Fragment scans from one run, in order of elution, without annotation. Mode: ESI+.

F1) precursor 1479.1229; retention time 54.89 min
BEGIN PEAKS
    (627.528 8)
    (714.105 25)
    (714.817 13)
    (721.696 26)
    (730.654 17)
    (731.672 18)
    (732.771 31)
    (734.816 13)
    (746.868 28)
    (747.871 62)
    (748.841 43)
    (749.896 8)
    (759.956 21)
    (763.198 9)
    (764.883 6)
    (766.879 39)
    (767.887 14)
    (790.711 28)
    (801.295 11)
    (845.033 18)
    (897.671 22)
    (930.929 52)
    (931.853 100)
    (932.742 44)
    (1224.041 16)
    (1321.351 9)
    (1421.392 12)
    (1430.064 9)
END PEAKS

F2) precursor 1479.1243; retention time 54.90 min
BEGIN PEAKS
    (692.740 4)
    (713.782 5)
    (717.760 5)
    (719.777 6)
    (720.891 8)
    (730.847 5)
    (731.739 9)
    (732.737 52)
    (733.809 29)
    (746.778 28)
    (747.798 78)
    (748.772 32)
    (759.776 11)
    (760.966 10)
    (761.807 16)
    (762.777 6)
    (772.802 6)
    (773.942 4)
    (816.236 6)
    (851.947 6)
    (890.942 6)
    (914.905 4)
    (929.811 35)
    (930.947 100)
    (931.903 55)
    (957.779 3)
    (1085.202 4)
    (1420.376 9)
END PEAKS

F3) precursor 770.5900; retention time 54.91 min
BEGIN PEAKS
    (184.012 100)
    (185.008 45)
    (185.998 37)
    (186.972 7)
    (386.258 5)
    (407.383 1)
    (481.458 2)
    (482.516 3)
    (483.461 2)
    (487.373 2)
    (505.322 5)
    (527.427 4)
    (528.422 11)
    (529.487 10)
    (530.409 3)
    (629.619 15)
    (647.601 8)
    (710.650 4)
    (711.681 2)
    (727.577 84)
END PEAKS

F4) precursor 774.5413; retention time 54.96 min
BEGIN PEAKS
    (91.054 13)
    (93.070 12)
    (95.085 8)
    (105.070 10)
    (107.085 8)
    (109.101 4)
    (117.070 6)
    (119.085 11)
    (121.101 7)
    (125.000 2)
    (129.070 3)
    (131.085 11)
    (133.101 9)
    (135.117 3)
    (143.086 4)
    (145.101 7)
    (147.117 5)
    (157.101 3)
    (159.117 4)
    (161.132 3)
    (171.117 3)
    (173.132 3)
    (184.073 73)
    (185.077 13)
    (186.078 4)
    (292.300 21)
    (385.274 100)
    (390.277 29)
END PEAKS

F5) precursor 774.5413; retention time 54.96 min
BEGIN PEAKS
    (184.033 8)
    (185.010 2)
    (292.331 2)
    (385.348 33)
    (388.374 2)
    (390.350 100)
    (508.380 1)
    (633.649 4)
    (756.658 13)
END PEAKS

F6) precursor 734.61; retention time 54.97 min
BEGIN PEAKS
    (98.984 2)
    (125.000 8)
    (127.004 1)
    (184.073 100)
    (185.077 21)
    (186.078 16)
    (187.081 2)
END PEAKS

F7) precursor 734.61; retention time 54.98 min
BEGIN PEAKS
    (184.027 100)
    (185.022 24)
    (186.006 18)
    (187.127 2)
    (715.761 2)
    (716.725 11)
END PEAKS

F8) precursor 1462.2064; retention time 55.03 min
BEGIN PEAKS
    (367.217 2)
    (713.705 3)
    (714.735 3)
    (731.739 100)
    (732.710 83)
    (745.741 4)
    (746.751 4)
    (834.848 1)
    (835.879 1)
    (914.753 61)
    (915.783 72)
END PEAKS

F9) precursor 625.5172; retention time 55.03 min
BEGIN PEAKS
    (91.054 79)
    (93.070 50)
    (95.085 100)
    (97.101 20)
    (105.070 64)
    (107.085 31)
    (109.101 59)
    (117.070 32)
    (119.085 67)
    (121.101 24)
    (123.117 29)
    (129.070 20)
    (131.085 48)
    (133.101 45)
    (135.117 12)
    (137.132 12)
    (143.085 16)
    (145.101 31)
    (147.117 21)
    (157.101 16)
    (159.117 17)
    (161.132 12)
    (201.163 10)
    (203.179 19)
    (239.237 14)
    (313.273 11)
    (341.305 43)
    (625.519 62)
END PEAKS

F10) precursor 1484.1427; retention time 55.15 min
BEGIN PEAKS
    (502.439 1)
    (718.778 1)
    (742.744 100)
    (743.694 81)
    (756.738 13)
    (757.745 10)
    (828.851 1)
    (925.800 7)
    (926.800 6)
    (1426.301 5)
END PEAKS

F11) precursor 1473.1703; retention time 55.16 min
BEGIN PEAKS
    (713.726 3)
    (731.717 71)
    (742.691 94)
    (745.725 4)
    (756.724 10)
    (845.779 1)
    (866.707 1)
    (914.854 3)
    (925.707 100)
    (1414.170 1)
END PEAKS

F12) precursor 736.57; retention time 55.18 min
BEGIN PEAKS
    (125.000 3)
    (184.073 100)
    (185.077 24)
    (186.078 10)
END PEAKS

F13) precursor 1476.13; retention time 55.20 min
BEGIN PEAKS
    (502.563 1)
    (731.845 2)
    (732.868 3)
    (734.049 6)
    (734.787 93)
    (742.764 100)
    (743.749 5)
    (744.770 3)
    (745.805 1)
    (748.756 14)
    (756.796 13)
    (819.846 1)
    (827.967 1)
    (917.815 7)
    (925.878 7)
    (926.872 3)
    (927.846 3)
    (928.828 1)
    (1417.249 6)
END PEAKS

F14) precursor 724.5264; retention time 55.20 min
BEGIN PEAKS
    (361.397 32)
    (364.329 100)
    (365.164 1)
    (484.395 2)
    (583.613 3)
    (706.687 13)
END PEAKS

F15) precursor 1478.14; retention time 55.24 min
BEGIN PEAKS
    (502.552 2)
    (503.555 1)
    (734.757 74)
    (735.772 100)
    (736.769 43)
    (742.762 75)
    (743.758 98)
    (744.770 49)
    (748.794 10)
    (749.767 15)
    (750.748 7)
    (756.791 9)
    (757.803 14)
    (758.798 6)
    (819.952 1)
    (828.864 1)
    (917.816 5)
    (918.856 7)
    (919.843 3)
    (925.719 4)
    (926.891 5)
    (927.937 3)
    (1418.319 3)
    (1419.376 11)
END PEAKS

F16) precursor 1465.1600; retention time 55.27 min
BEGIN PEAKS
    (713.831 2)
    (731.733 63)
    (732.722 2)
    (734.122 4)
    (734.741 72)
    (745.862 3)
    (748.748 8)
    (819.858 1)
    (837.857 1)
    (858.742 1)
    (914.865 2)
    (916.136 1)
    (917.771 100)
    (918.456 3)
    (1406.298 2)
END PEAKS

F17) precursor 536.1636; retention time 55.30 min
BEGIN PEAKS
    (147.066 12)
    (149.045 66)
    (167.056 12)
    (207.032 1)
    (221.084 16)
    (223.064 11)
    (225.043 6)
    (239.095 6)
    (281.051 100)
    (283.030 1)
    (299.062 94)
    (326.966 13)
    (341.018 15)
    (344.977 29)
    (355.070 4)
    (359.029 14)
    (399.006 2)
    (415.037 41)
END PEAKS

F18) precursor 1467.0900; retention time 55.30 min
BEGIN PEAKS
    (715.981 1)
    (731.760 37)
    (732.747 86)
    (733.754 45)
    (734.749 59)
    (735.742 84)
    (736.808 44)
    (737.763 2)
    (745.893 2)
    (746.870 4)
    (748.013 4)
    (748.931 5)
    (749.716 10)
    (750.776 12)
    (838.966 1)
    (839.960 2)
    (858.811 2)
    (859.855 3)
    (860.753 2)
    (916.182 2)
    (917.834 41)
    (918.806 100)
    (919.857 79)
    (920.625 1)
    (1408.370 5)
    (1449.592 1)
END PEAKS

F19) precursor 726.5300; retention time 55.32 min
BEGIN PEAKS
    (266.336 3)
    (269.295 1)
    (361.370 23)
    (362.402 36)
    (363.417 14)
    (364.383 97)
    (365.361 100)
    (366.367 33)
    (707.719 30)
    (708.722 28)
END PEAKS

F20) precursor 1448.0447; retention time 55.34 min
BEGIN PEAKS
    (361.326 15)
    (362.400 8)
    (364.290 38)
    (365.332 13)
    (484.475 4)
    (566.729 1)
    (583.650 12)
    (584.736 10)
    (704.801 2)
    (705.826 3)
    (706.740 4)
    (707.699 4)
    (723.273 3)
    (724.680 100)
    (725.693 86)
    (742.723 1)
    (743.785 2)
    (946.997 16)
    (948.030 20)
    (1308.407 1)
END PEAKS

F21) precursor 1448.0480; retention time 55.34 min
BEGIN PEAKS
    (361.322 10)
    (364.291 26)
    (484.370 2)
    (583.601 12)
    (706.658 4)
    (724.571 100)
    (946.279 3)
    (946.930 18)
END PEAKS

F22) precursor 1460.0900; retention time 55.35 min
BEGIN PEAKS
    (692.686 2)
    (715.849 2)
    (716.864 35)
    (717.988 29)
    (718.830 78)
    (731.433 8)
    (732.585 19)
    (733.212 7)
    (735.653 12)
    (742.772 100)
    (743.753 23)
    (744.777 30)
    (756.497 20)
    (757.837 10)
    (925.920 15)
    (928.262 5)
    (1401.217 9)
END PEAKS

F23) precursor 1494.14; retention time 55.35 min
BEGIN PEAKS
    (734.772 92)
    (735.766 8)
    (748.814 14)
    (749.787 1)
    (760.765 100)
    (761.763 8)
    (774.805 14)
    (775.872 1)
    (819.842 1)
    (845.857 1)
    (917.761 5)
    (943.793 6)
    (1435.281 5)
END PEAKS

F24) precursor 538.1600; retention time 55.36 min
BEGIN PEAKS
    (147.066 17)
    (149.045 98)
    (150.044 11)
    (151.042 27)
    (167.055 16)
    (221.084 19)
    (223.065 15)
    (225.059 7)
    (281.051 86)
    (282.051 38)
    (283.048 100)
    (299.061 80)
    (300.062 39)
    (301.059 90)
    (326.965 7)
    (328.963 17)
    (341.017 9)
    (343.015 20)
    (344.976 11)
    (345.977 8)
    (346.974 27)
    (357.068 6)
    (359.028 8)
    (361.026 19)
    (415.036 13)
    (416.037 18)
    (417.035 97)
    (505.107 6)
END PEAKS

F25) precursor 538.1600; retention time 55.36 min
BEGIN PEAKS
    (281.107 10)
    (282.113 5)
    (283.082 13)
    (299.175 4)
    (300.137 2)
    (301.072 4)
    (417.169 1)
    (504.416 3)
    (505.223 44)
    (520.374 7)
    (521.261 100)
END PEAKS

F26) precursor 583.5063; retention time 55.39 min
BEGIN PEAKS
    (131.078 2)
    (135.061 4)
    (145.064 3)
    (149.098 3)
    (157.133 3)
    (171.065 3)
    (185.120 3)
    (187.189 4)
    (189.152 4)
    (199.139 2)
    (201.188 5)
    (203.137 9)
    (213.274 2)
    (241.198 2)
    (259.287 3)
    (267.324 8)
    (269.273 20)
    (271.304 4)
    (277.276 9)
    (279.302 100)
    (285.240 18)
    (287.293 5)
    (297.340 3)
    (481.670 3)
    (491.576 18)
    (509.606 8)
    (547.716 4)
    (565.648 30)
END PEAKS

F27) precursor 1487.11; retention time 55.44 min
BEGIN PEAKS
    (480.698 3)
    (502.609 2)
    (503.826 2)
    (718.808 2)
    (719.811 7)
    (742.743 60)
    (743.863 96)
    (744.816 100)
    (745.822 69)
    (756.855 9)
    (757.852 16)
    (758.849 20)
    (759.873 10)
    (763.229 1)
    (768.833 2)
    (769.887 6)
    (783.003 2)
    (783.814 3)
    (817.037 2)
    (858.875 1)
    (867.714 2)
    (919.775 1)
    (925.962 6)
    (926.927 5)
    (927.911 11)
    (928.954 3)
    (1204.142 1)
    (1428.227 13)
END PEAKS

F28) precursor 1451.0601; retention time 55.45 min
BEGIN PEAKS
    (361.388 3)
    (364.383 10)
    (365.348 7)
    (583.700 3)
    (584.655 4)
    (690.734 6)
    (716.752 86)
    (717.746 22)
    (724.845 8)
    (725.712 18)
    (726.770 18)
    (727.767 6)
    (730.858 16)
    (731.742 6)
    (734.739 100)
    (735.893 35)
    (745.901 3)
    (748.923 12)
    (750.079 7)
    (760.808 14)
    (761.926 5)
    (899.946 5)
    (917.943 8)
    (947.900 4)
    (949.100 3)
    (949.954 3)
    (1391.466 5)
    (1392.663 3)
END PEAKS

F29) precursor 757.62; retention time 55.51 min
BEGIN PEAKS
    (184.042 100)
    (573.632 8)
    (574.726 5)
    (633.715 1)
    (697.634 49)
    (698.649 30)
    (739.764 15)
END PEAKS

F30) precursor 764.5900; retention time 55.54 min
BEGIN PEAKS
    (125.000 5)
    (127.004 1)
    (146.982 4)
    (184.073 100)
    (185.077 40)
    (186.078 41)
    (187.081 9)
    (188.082 1)
    (279.268 1)
    (705.484 2)
END PEAKS

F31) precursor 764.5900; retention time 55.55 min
BEGIN PEAKS
    (184.052 100)
    (185.042 48)
    (186.053 45)
    (187.048 10)
    (188.073 1)
    (498.537 2)
    (581.670 2)
    (705.659 54)
END PEAKS

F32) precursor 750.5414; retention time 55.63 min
BEGIN PEAKS
    (361.393 25)
    (364.369 28)
    (387.427 14)
    (390.388 100)
    (391.256 1)
    (609.672 5)
    (732.720 16)
END PEAKS

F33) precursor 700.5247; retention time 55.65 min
BEGIN PEAKS
    (266.302 2)
    (337.328 27)
    (364.298 100)
    (388.311 4)
    (559.594 1)
    (682.628 13)
END PEAKS

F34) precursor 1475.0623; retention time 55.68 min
BEGIN PEAKS
    (390.435 16)
    (510.493 18)
    (706.748 34)
    (715.499 37)
    (717.078 18)
    (717.852 21)
    (725.711 15)
    (729.880 21)
    (731.819 60)
    (732.841 40)
    (733.792 38)
    (742.832 47)
    (743.852 81)
    (744.749 100)
    (745.868 32)
    (746.959 25)
    (751.703 16)
    (761.849 14)
    (769.878 37)
    (771.073 25)
    (901.910 14)
    (922.239 19)
    (925.898 48)
    (927.334 62)
    (927.945 95)
    (972.913 11)
    (1352.336 15)
    (1439.219 15)
END PEAKS

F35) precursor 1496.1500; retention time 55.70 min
BEGIN PEAKS
    (734.707 67)
    (735.732 95)
    (736.713 35)
    (748.732 9)
    (749.751 13)
    (750.760 6)
    (760.753 70)
    (761.734 100)
    (762.712 41)
    (774.708 9)
    (775.742 14)
    (776.741 6)
    (820.921 2)
    (846.833 2)
    (917.808 3)
    (918.899 6)
    (919.790 3)
    (943.862 4)
    (944.906 6)
    (945.902 3)
    (1436.274 4)
    (1437.262 9)
END PEAKS

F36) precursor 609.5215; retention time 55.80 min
BEGIN PEAKS
    (133.047 6)
    (135.149 7)
    (137.119 4)
    (145.072 6)
    (149.123 4)
    (157.126 4)
    (161.174 8)
    (171.086 7)
    (187.196 4)
    (189.159 7)
    (199.146 6)
    (201.147 6)
    (213.263 9)
    (245.160 7)
    (267.243 10)
    (269.253 30)
    (271.341 7)
    (279.320 36)
    (285.286 27)
    (287.328 25)
    (305.344 100)
    (307.360 5)
    (451.554 5)
    (517.720 26)
    (519.672 5)
    (535.728 12)
    (573.766 9)
    (591.673 58)
END PEAKS

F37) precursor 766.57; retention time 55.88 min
BEGIN PEAKS
    (184.038 100)
    (184.835 2)
    (186.032 1)
    (480.454 3)
    (526.502 12)
    (625.683 26)
    (706.730 2)
    (707.686 2)
    (745.391 1)
END PEAKS

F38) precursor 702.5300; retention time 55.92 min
BEGIN PEAKS
    (266.307 1)
    (267.307 2)
    (337.311 15)
    (338.334 25)
    (339.300 15)
    (364.309 68)
    (365.301 100)
    (366.281 57)
    (388.261 1)
    (389.308 2)
    (390.358 1)
    (561.712 5)
    (682.999 1)
    (683.827 4)
    (684.661 26)
END PEAKS

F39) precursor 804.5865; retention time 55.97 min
BEGIN PEAKS
    (184.043 100)
    (494.475 2)
    (550.498 14)
    (605.698 56)
    (619.742 9)
    (621.640 1)
    (744.768 2)
    (745.658 5)
END PEAKS

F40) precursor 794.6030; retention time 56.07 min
BEGIN PEAKS
    (184.017 100)
    (184.975 7)
    (508.441 2)
    (526.540 1)
    (527.448 2)
    (651.699 13)
    (652.701 83)
    (653.675 91)
    (734.761 1)
END PEAKS

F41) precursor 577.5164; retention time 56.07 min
BEGIN PEAKS
    (93.070 6)
    (95.085 58)
    (97.065 1)
    (97.101 23)
    (99.080 2)
    (107.085 6)
    (109.101 43)
    (111.080 1)
    (111.117 11)
    (113.096 2)
    (121.101 19)
    (123.117 18)
    (125.132 3)
    (135.117 20)
    (137.132 8)
    (149.132 11)
    (151.148 6)
    (153.128 2)
    (163.148 5)
    (165.164 6)
    (177.164 3)
    (179.179 1)
    (191.180 1)
    (221.227 3)
    (239.237 14)
    (247.242 10)
    (265.253 23)
    (577.519 100)
END PEAKS

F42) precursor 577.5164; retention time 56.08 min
BEGIN PEAKS
    (121.096 3)
    (123.046 4)
    (125.134 2)
    (135.032 8)
    (137.060 6)
    (139.088 2)
    (149.105 5)
    (151.103 6)
    (153.085 2)
    (163.123 4)
    (165.118 5)
    (179.191 2)
    (191.231 2)
    (195.214 2)
    (205.182 2)
    (221.254 6)
    (237.260 2)
    (239.240 40)
    (247.264 20)
    (265.267 100)
    (266.055 1)
    (295.334 1)
    (303.305 2)
    (313.331 1)
    (321.338 22)
    (521.691 3)
    (558.906 1)
    (559.762 1)
END PEAKS

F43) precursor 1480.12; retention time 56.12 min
BEGIN PEAKS
    (513.781 5)
    (718.811 38)
    (719.799 24)
    (720.721 86)
    (721.331 18)
    (733.878 6)
    (734.794 27)
    (735.948 5)
    (736.792 18)
    (737.709 6)
    (744.913 23)
    (745.857 19)
    (746.973 11)
    (750.854 14)
    (760.782 100)
    (761.784 28)
    (762.867 29)
    (763.825 7)
    (774.987 5)
    (775.951 16)
    (776.818 7)
    (842.810 8)
    (879.580 13)
    (903.873 14)
    (944.969 11)
    (946.108 7)
    (1421.269 44)
    (1462.406 7)
END PEAKS

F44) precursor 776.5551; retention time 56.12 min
BEGIN PEAKS
    (91.054 37)
    (93.070 37)
    (95.085 37)
    (105.044 5)
    (105.070 27)
    (107.085 25)
    (109.101 16)
    (117.070 16)
    (119.085 32)
    (121.101 25)
    (129.070 6)
    (131.085 27)
    (133.101 22)
    (135.117 13)
    (143.085 6)
    (145.101 16)
    (147.117 14)
    (159.117 8)
    (161.132 8)
    (171.117 5)
    (173.133 7)
    (175.148 4)
    (184.073 20)
    (198.089 22)
    (292.300 64)
    (310.311 7)
    (387.289 100)
    (390.277 29)
END PEAKS

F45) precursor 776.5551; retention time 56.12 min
BEGIN PEAKS
    (292.343 2)
    (387.399 39)
    (388.336 2)
    (390.346 100)
    (391.237 2)
    (510.427 2)
    (635.708 7)
    (758.694 13)
END PEAKS

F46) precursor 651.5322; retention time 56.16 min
BEGIN PEAKS
    (91.054 93)
    (93.070 64)
    (95.085 100)
    (97.101 29)
    (105.070 64)
    (107.085 34)
    (109.101 64)
    (111.117 14)
    (117.070 64)
    (119.085 62)
    (121.101 23)
    (123.117 29)
    (129.070 28)
    (131.085 83)
    (133.101 37)
    (137.132 12)
    (143.085 28)
    (145.101 50)
    (147.117 19)
    (157.101 21)
    (159.117 31)
    (161.132 12)
    (169.101 12)
    (171.117 17)
    (173.132 14)
    (201.164 16)
    (341.305 15)
    (651.534 68)
END PEAKS

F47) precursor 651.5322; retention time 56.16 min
BEGIN PEAKS
    (141.021 6)
    (143.005 6)
    (145.056 7)
    (155.032 6)
    (157.070 8)
    (159.052 7)
    (161.084 5)
    (169.062 9)
    (171.085 10)
    (173.098 7)
    (181.065 7)
    (183.091 9)
    (185.103 9)
    (187.091 6)
    (195.149 4)
    (197.111 8)
    (199.096 7)
    (201.134 8)
    (209.125 6)
    (211.132 8)
    (213.132 7)
    (223.135 5)
    (225.083 8)
    (239.176 5)
    (253.252 5)
    (267.258 9)
    (341.342 100)
    (367.332 11)
END PEAKS

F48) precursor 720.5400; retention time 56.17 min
BEGIN PEAKS
    (184.033 3)
    (577.654 11)
    (578.717 19)
    (579.653 100)
END PEAKS

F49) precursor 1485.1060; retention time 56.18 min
BEGIN PEAKS
    (577.924 8)
    (716.613 16)
    (718.854 58)
    (720.807 22)
    (736.859 11)
    (742.782 46)
    (743.717 57)
    (744.790 100)
    (756.508 53)
    (757.776 4)
    (758.508 25)
    (760.824 9)
    (767.760 46)
    (768.861 24)
    (770.847 52)
    (792.711 5)
    (796.738 17)
    (927.817 14)
    (1148.963 19)
END PEAKS

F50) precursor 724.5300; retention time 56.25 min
BEGIN PEAKS
    (361.404 30)
    (364.368 100)
    (484.494 1)
    (583.689 2)
    (599.690 3)
    (600.772 3)
    (706.723 13)
END PEAKS

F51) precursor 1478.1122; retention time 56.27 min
BEGIN PEAKS
    (717.759 13)
    (718.744 100)
    (731.939 6)
    (732.845 14)
    (734.781 53)
    (735.732 47)
    (736.779 21)
    (742.796 24)
    (743.752 44)
    (744.783 56)
    (749.873 11)
    (750.926 5)
    (757.751 5)
    (758.816 6)
    (760.096 13)
    (760.746 86)
    (761.732 17)
    (762.781 6)
    (774.779 20)
    (788.945 8)
    (827.969 5)
    (901.516 11)
    (917.717 22)
    (926.842 5)
    (943.729 12)
    (1378.194 5)
    (1418.193 8)
    (1419.560 25)
END PEAKS

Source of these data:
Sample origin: Papio anubis
Acquired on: LTQ Orbitrap Velos (Thermo Scientific)
Preparation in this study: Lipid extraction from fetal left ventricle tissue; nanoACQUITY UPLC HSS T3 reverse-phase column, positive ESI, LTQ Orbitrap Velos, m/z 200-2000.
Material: fetal cardiac tissue
Data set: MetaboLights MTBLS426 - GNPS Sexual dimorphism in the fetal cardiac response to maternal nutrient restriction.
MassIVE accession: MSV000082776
